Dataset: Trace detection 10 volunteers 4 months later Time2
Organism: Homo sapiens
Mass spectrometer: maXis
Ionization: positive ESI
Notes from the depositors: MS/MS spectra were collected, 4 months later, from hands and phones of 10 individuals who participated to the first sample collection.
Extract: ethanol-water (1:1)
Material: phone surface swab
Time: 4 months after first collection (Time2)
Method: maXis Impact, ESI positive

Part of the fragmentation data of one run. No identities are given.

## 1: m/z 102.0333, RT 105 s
> 50 % | 79.017 88.022
15–50 % | 82.021 88.045 91.023 97.030 100.034
4–15 % | 87.116 89.024 91.091 91.911

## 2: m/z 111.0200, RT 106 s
> 50 % | 78.996 79.017 84.996 88.000 91.028 96.007 99.013 100.036 100.993 102.034 108.026
15–50 % | 97.029 99.863

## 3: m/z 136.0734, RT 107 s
> 50 % | 136.071
15–50 % | 105.076 106.959 106.996 115.022
4–15 % | 116.929

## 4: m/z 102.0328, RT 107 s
> 50 % | 79.018 88.023
15–50 % | 82.035 84.956 84.970 90.026 91.035 97.026
4–15 % | 82.023 100.097
≤ 4 % | 77.062

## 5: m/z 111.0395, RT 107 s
> 50 % | 88.002 88.020 91.013 99.011
15–50 % | 82.024 83.006 89.002 96.008 100.014 100.032 102.032
4–15 % | 91.936 98.958

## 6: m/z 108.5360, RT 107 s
> 50 % | 98.511
15–50 % | 89.941

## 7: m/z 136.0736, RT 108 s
> 50 % | 136.072
15–50 % | 104.012 108.961 109.065 114.019

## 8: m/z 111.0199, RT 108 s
> 50 % | 86.999 88.006 88.024 100.008 101.011
15–50 % | 109.129
4–15 % | 89.922

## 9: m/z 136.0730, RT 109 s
> 50 % | 136.074
15–50 % | 117.037
4–15 % | 86.962 133.979

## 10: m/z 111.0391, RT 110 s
> 50 % | 87.000 88.024 91.026 97.025 99.015 109.017
15–50 % | 88.090 91.092

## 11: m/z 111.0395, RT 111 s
> 50 % | 82.023 88.006 91.003 97.029 99.012 100.011 100.036 109.017 109.044
15–50 % | 88.021 91.888 99.978

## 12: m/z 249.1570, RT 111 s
> 50 % | 136.071 137.056 167.070 212.098
15–50 % | 107.085 109.067 188.070 188.863 205.048 210.079 231.203
4–15 % | 199.062 203.049

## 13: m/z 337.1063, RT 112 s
> 50 % | 137.065 139.050 191.063 205.008 223.093 225.115 227.029 229.112 239.232 265.058 271.102 295.092 302.239 330.936

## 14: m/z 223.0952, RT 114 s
> 50 % | 160.109 200.970 223.094
15–50 % | 113.058 140.960 158.010 159.968 204.968 205.116 206.092 210.992 215.088 219.869
4–15 % | 183.103

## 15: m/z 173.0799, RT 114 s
> 50 % | 114.091 115.982 132.007 153.098 154.936 154.970 155.107 173.080
15–50 % | 106.033 111.998 125.987 151.012 157.094 166.988

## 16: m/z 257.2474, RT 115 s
> 50 % | 257.244
15–50 % | 109.102 121.093 131.108 146.105 147.069 154.129 181.124 189.125 198.103 199.059 216.049 223.139 229.040

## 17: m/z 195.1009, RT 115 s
> 50 % | 83.050 84.958 89.066 113.942 136.067 136.093 171.962
15–50 % | 94.900 132.003 151.096 154.968 171.944 176.066 176.980

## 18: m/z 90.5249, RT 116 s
> 50 % | 79.017
15–50 % | 84.960 87.948 88.002 88.021

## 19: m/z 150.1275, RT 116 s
> 50 % | 150.127
4–15 % | 107.085 108.113 108.992 110.008 118.970 130.962 131.017 131.047 132.003 132.042 138.008
≤ 4 % | 88.015 134.997

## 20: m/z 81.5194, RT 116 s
> 50 % | 79.016
4–15 % | 77.055 78.204

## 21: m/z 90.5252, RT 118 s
> 50 % | 79.018 88.022
15–50 % | 80.020 87.004

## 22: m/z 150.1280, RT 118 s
> 50 % | 150.128
4–15 % | 109.960 110.011 122.942 128.018 131.008 131.998 132.017 132.954 138.020 139.027 148.027 148.082
≤ 4 % | 84.972

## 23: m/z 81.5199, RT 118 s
> 50 % | 79.018
15–50 % | 79.622

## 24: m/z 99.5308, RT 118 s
> 50 % | 88.023 90.006 97.010
15–50 % | 83.939 88.889 97.994

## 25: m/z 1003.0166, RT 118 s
> 50 % | 943.981
15–50 % | 129.043 488.095 644.009 683.048 720.957 787.401 804.006 841.445 863.643 864.930 942.930 945.060 988.996

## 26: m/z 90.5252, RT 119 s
> 50 % | 79.018 88.023
4–15 % | 86.029 87.010 88.919

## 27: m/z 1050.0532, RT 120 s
> 50 % | 129.053 129.095 142.101 195.103 802.883
15–50 % | 107.968 130.162 132.117 587.807 691.960 718.896 739.954 936.646 944.031

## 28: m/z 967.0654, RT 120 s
> 50 % | 922.019 923.009
15–50 % | 241.036 308.821 378.912 453.956 480.021 499.318 696.685 719.947 791.992 912.508 926.860 950.125

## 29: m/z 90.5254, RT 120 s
> 50 % | 79.018 88.023
15–50 % | 88.004
4–15 % | 87.014
≤ 4 % | 88.095

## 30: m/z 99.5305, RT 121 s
> 50 % | 79.016 87.002 88.004 88.021 89.002 98.008
15–50 % | 81.065

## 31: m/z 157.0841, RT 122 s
> 50 % | 99.081 106.995 116.006 120.945 124.996 126.053 138.024 139.078 157.084
15–50 % | 139.114

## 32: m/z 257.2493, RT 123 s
> 50 % | 81.074 139.078 211.028 244.176 257.250
15–50 % | 125.134 149.108 152.054 167.150 206.006 217.952 221.131 238.223 239.141

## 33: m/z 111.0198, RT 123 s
> 50 % | 79.016 91.006 100.031 106.031 109.038
15–50 % | 78.994 82.014

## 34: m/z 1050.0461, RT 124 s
> 50 % | 129.053 130.055
15–50 % | 132.108 235.088 387.060 407.213 500.942 505.384 576.083 686.615 865.779 922.031 940.933 969.460

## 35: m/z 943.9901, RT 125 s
> 50 % | 943.990
15–50 % | 300.895 325.112 386.946 395.476 444.202 470.182 570.018 637.113 727.137 730.376 795.951
4–15 % | 694.848 867.085

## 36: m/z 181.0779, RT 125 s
> 50 % | 181.076
15–50 % | 84.958 96.968 97.037 99.045 124.051 128.939 130.976 134.071 141.036 141.962 156.994 158.083 159.964

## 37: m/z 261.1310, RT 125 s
> 50 % | 261.132
15–50 % | 125.953 136.916 154.092 160.984 179.038 189.136 203.075 210.822 225.052 227.128 241.036 243.114 245.135

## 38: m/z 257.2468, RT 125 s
> 50 % | 83.082 89.066 90.058 117.093 125.984 149.099 165.026 169.010 197.079 197.112 199.090 205.085 215.047 248.932

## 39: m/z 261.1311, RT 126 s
> 50 % | 261.130
4–15 % | 105.033 132.097 173.055 180.945 198.952 208.088 214.146 215.035 220.055 236.981 239.069 242.084 243.177

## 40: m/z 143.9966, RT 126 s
> 50 % | 84.956 143.995
15–50 % | 84.971 99.966 103.074 104.007 108.961 116.972 117.976 122.022 124.968 125.985 127.034 131.957

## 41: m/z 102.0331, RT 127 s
> 50 % | 79.018 88.022
15–50 % | 82.019 84.961 91.026 91.917 97.027 100.032
4–15 % | 79.069 91.904
≤ 4 % | 97.104

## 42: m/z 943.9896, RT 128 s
> 50 % | 943.987
15–50 % | 157.079 278.120 306.880 346.069 383.937 396.038 436.962 528.038 574.479 579.067 594.125 612.889 756.914

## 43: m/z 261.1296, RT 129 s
> 50 % | 261.130
15–50 % | 105.031 127.070 150.976 158.993 161.087 200.916 210.998 219.052 221.074 221.933 222.120 227.134 237.066

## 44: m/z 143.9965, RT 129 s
> 50 % | 84.959 104.006 107.083 125.983
15–50 % | 83.086 100.972 109.958 124.968 133.055 143.996

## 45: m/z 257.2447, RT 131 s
> 50 % | 197.079
15–50 % | 85.033 85.070 139.057 167.137 171.978 196.984 203.134 213.905 220.214 231.029 239.146 240.113 241.122

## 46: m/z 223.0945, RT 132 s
> 50 % | 223.096
15–50 % | 101.000 110.042 125.090 149.026 159.963 165.057 182.988 211.053
4–15 % | 142.957 180.947 192.129 198.958 207.133

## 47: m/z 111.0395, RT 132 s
> 50 % | 79.017 87.002 88.006
15–50 % | 82.016 88.021 91.026 95.081 98.008 100.012 100.036 101.140 105.076
4–15 % | 100.910 102.034

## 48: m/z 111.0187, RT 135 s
> 50 % | 79.014 88.000 97.025 99.011 100.011
15–50 % | 88.020 100.079 106.959 107.925 109.098

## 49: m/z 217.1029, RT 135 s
> 50 % | 217.104
15–50 % | 83.048 99.037 139.069 145.097 151.034 153.091 164.105 165.098 177.028 180.926 183.099 196.054 199.080

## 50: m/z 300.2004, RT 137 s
> 50 % | 268.065 283.178
15–50 % | 133.081 159.003 173.141 185.007 221.072 221.140 251.129 255.083 280.075 281.055 281.132 284.179

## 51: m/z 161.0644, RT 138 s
> 50 % | 139.055 161.063
15–50 % | 77.055 97.066 97.971 99.027 113.956 113.969 115.972 129.025 132.106 140.054 143.076 143.958

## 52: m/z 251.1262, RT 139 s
> 50 % | 251.126
15–50 % | 130.046 157.054 191.066 191.115 202.077 209.071
4–15 % | 95.020 151.076 185.002 209.999 226.062 229.007 234.954

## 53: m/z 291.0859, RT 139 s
> 50 % | 101.059 123.044 139.041 147.040 165.055 225.171 250.079
15–50 % | 82.068 124.044 176.052 232.149 237.109 245.076 273.072

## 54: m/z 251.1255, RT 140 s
> 50 % | 251.127
15–50 % | 109.065 109.100 119.087 121.063 184.077 189.125 197.123 208.062 220.075 230.926 233.060 233.127 238.085

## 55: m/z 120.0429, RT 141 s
> 50 % | 120.046
15–50 % | 79.968 88.023 90.019 92.050 100.034 101.023 102.012 110.031

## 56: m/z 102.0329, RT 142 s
> 50 % | 79.016 88.022 97.028 100.036
15–50 % | 84.956 92.125
4–15 % | 88.116 91.030

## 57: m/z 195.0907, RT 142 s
> 50 % | 136.076 138.063 139.067 155.067 156.095 164.074 179.060 192.018
15–50 % | 125.959 131.049 131.950 146.028 149.018 152.963

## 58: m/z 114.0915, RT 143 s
> 50 % | 114.092
4–15 % | 96.994

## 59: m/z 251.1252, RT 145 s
> 50 % | 251.127
15–50 % | 109.102 121.030 154.048 161.070 165.088 175.074 191.016 198.989 211.956 232.086 243.222
4–15 % | 207.010 209.129

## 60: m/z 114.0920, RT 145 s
> 50 % | 114.092
15–50 % | 103.005
4–15 % | 102.006
≤ 4 % | 96.996

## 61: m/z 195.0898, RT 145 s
> 50 % | 163.074 195.086
15–50 % | 135.921 138.062 144.984 151.039 151.074 155.067 166.022 170.101 175.968 177.094 179.028 179.068

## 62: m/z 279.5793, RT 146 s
> 50 % | 259.064 277.076
15–50 % | 120.062 130.053 133.057 167.070 168.026 185.079 219.111 224.061 260.117 263.088 268.066 268.141

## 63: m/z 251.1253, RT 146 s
> 50 % | 251.125
15–50 % | 104.992 121.069 130.048 186.056 193.059 194.084 196.052 201.041 209.091 221.139 227.134 238.066 247.975

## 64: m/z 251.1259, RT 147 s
> 50 % | 251.126
15–50 % | 151.115 187.078 193.090 200.074 210.088 222.085
4–15 % | 139.071 151.069 169.067 205.125 223.064 229.992 239.108

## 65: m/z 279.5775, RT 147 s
> 50 % | 126.087 149.021 149.101 194.064 195.072 206.987 219.052 261.119 268.068 269.074 271.027
15–50 % | 142.999 203.092 222.088

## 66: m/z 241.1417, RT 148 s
> 50 % | 201.125 241.140
15–50 % | 95.084 104.040 109.061 140.042 149.099 150.072 154.983 179.110 193.995 222.080 230.056 230.146

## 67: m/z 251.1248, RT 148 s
> 50 % | 251.128
15–50 % | 107.089 123.092 149.002 189.046 217.119
4–15 % | 130.008 145.099 168.060 204.091 219.067 228.068 235.042 242.878

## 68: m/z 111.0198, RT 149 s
> 50 % | 79.017 88.021 99.014
15–50 % | 88.006 90.121 96.010 97.010 97.988 98.006 98.958 100.886 109.015 111.023
4–15 % | 100.008

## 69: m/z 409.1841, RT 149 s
> 50 % | 409.183
15–50 % | 107.031 123.046 133.066 209.081 221.077 239.099 243.101 247.052 251.978 359.005 387.220 407.188 407.249

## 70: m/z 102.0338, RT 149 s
> 50 % | 88.023
15–50 % | 79.020 80.920 82.021 84.960 94.003 97.025 99.003 99.980 100.035
≤ 4 % | 82.930

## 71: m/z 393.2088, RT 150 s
> 50 % | 393.208
4–15 % | 102.086 149.023 183.139 193.076 204.185 207.097 223.058 233.054 235.097 274.082 279.133 329.107 357.742

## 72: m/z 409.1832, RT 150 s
> 50 % | 409.183
15–50 % | 124.899 130.053 197.087 223.091 224.157 225.117 256.028 265.074 278.153 285.026 352.686 407.085
4–15 % | 241.147

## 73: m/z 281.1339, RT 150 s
> 50 % | 110.067 123.037 129.074 151.919 181.087 185.086 191.024 195.056 204.999 223.097 225.066 261.142 265.132 268.080

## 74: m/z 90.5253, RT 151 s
> 50 % | 79.016 87.002 88.022
15–50 % | 88.084

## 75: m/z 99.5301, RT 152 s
> 50 % | 78.996 79.016 82.025 88.006
15–50 % | 90.006

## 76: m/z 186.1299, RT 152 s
> 50 % | 123.084 127.091 139.109 141.093 143.959 144.039 145.930 160.976 163.117 167.088 167.111 169.089 169.117
15–50 % | 101.964

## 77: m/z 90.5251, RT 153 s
> 50 % | 79.016
15–50 % | 90.526
4–15 % | 79.842

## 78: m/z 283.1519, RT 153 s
> 50 % | 283.154
15–50 % | 117.078 140.061 145.099 157.019 161.093 181.049 225.105 239.093 243.014 251.093 265.145 266.957 281.142

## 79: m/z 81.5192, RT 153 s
> 50 % | 79.016

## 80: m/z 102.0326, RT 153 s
> 50 % | 79.016 88.023
15–50 % | 75.011 82.019 100.030
4–15 % | 79.060 84.980 91.980 100.108

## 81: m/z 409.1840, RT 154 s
> 50 % | 409.183
15–50 % | 123.962 179.036 188.101 221.078 223.133 251.128 296.116 302.091 391.119 407.184
4–15 % | 83.082 235.064 284.086

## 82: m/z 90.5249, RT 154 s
> 50 % | 79.016 88.023
15–50 % | 88.998
4–15 % | 88.125 88.921

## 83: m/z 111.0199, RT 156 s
> 50 % | 87.004 88.024 91.013 97.029 98.006 100.008 100.034
15–50 % | 93.933 101.063 109.031

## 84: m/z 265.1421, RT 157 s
> 50 % | 111.043 249.114 265.139
15–50 % | 119.087 120.079 133.103 142.969 171.066 188.111 189.091 191.101 193.079 194.084 203.029

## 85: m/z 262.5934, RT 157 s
> 50 % | 123.079 227.082 245.004 251.092
15–50 % | 95.080 145.070 146.994 173.058 183.063 196.096 205.113 223.055 227.866 243.123

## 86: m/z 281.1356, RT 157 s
> 50 % | 281.140
15–50 % | 95.092 111.042 150.031 220.199 221.219 250.108 251.086 251.141 265.142 279.127
4–15 % | 132.055 137.135 207.099

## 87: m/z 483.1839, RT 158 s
> 50 % | 481.264 483.181
15–50 % | 137.066 150.058 259.084 265.139 297.166 328.111 346.113 351.043 417.156 466.096 474.234 481.198

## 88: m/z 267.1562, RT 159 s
> 50 % | 249.113
15–50 % | 83.086 112.990 115.039 151.101 176.079 187.071 206.195 219.105 237.112 248.129 251.122 255.020 267.156

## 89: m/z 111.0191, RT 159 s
> 50 % | 88.019 91.028 94.947 97.029 97.990 100.016 102.034
15–50 % | 98.956 99.009 109.011

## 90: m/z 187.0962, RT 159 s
> 50 % | 99.083 125.092 135.034 135.078 142.962 145.111 145.944 163.121 164.110 169.087 183.071
15–50 % | 101.098 118.963 151.113

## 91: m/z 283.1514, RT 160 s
> 50 % | 283.152
15–50 % | 95.094 99.047 123.042 196.080 200.877 204.999 214.027 223.088 225.117 233.065 260.127 265.087 265.252
